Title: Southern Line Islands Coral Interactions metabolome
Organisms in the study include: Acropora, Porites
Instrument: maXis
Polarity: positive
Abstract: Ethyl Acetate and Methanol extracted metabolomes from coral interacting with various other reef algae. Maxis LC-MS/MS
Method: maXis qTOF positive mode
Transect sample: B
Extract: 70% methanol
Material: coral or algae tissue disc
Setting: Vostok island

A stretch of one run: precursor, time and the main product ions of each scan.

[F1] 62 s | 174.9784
strong (>30%): 120.953 122.948 124.973 156.959 156.976
medium (5-30%): 116.930 133.975 138.952 150.956 157.961

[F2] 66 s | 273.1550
strong (>30%): 143.084 144.074 152.950 193.888 198.135 198.932 200.949 210.923 234.951 239.931

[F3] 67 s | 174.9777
strong (>30%): 115.968 120.949 128.063 138.951 138.981 156.964 158.963
medium (5-30%): 122.948 140.957 141.951

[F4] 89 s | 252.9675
strong (>30%): 118.975 148.101 164.923 167.025 173.933 198.930 201.122 234.936 234.955
medium (5-30%): 188.104

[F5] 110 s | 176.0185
strong (>30%): 106.995 120.952 124.969 138.951 156.962
medium (5-30%): 101.948 116.974 123.946 134.977 154.986

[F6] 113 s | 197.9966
strong (>30%): 120.952 122.966 135.106 138.951 140.956 142.930 156.964 174.970
medium (5-30%): 158.968 176.790

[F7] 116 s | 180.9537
strong (>30%): 97.974 108.991 113.958 116.935 136.973 136.994 140.947 144.967 148.972 164.966

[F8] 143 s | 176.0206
strong (>30%): 138.952
medium (5-30%): 92.899 99.952 120.951 120.966 122.951 140.958 151.936 158.972 166.964

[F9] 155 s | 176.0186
strong (>30%): 106.992 120.081 120.953 133.980 138.950 156.964 157.953 158.966 158.991 168.958

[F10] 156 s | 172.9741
strong (>30%): 100.099 138.954 152.983 153.944 156.961
medium (5-30%): 116.928 124.998 140.942 152.954 171.010

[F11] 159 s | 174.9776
strong (>30%): 106.989 116.975 138.951 140.919 156.961
medium (5-30%): 115.966 122.950 135.002 138.995 157.965

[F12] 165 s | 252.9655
strong (>30%): 198.924 216.939 234.947 236.942
medium (5-30%): 81.926 134.942 140.072 169.976 218.938 230.919
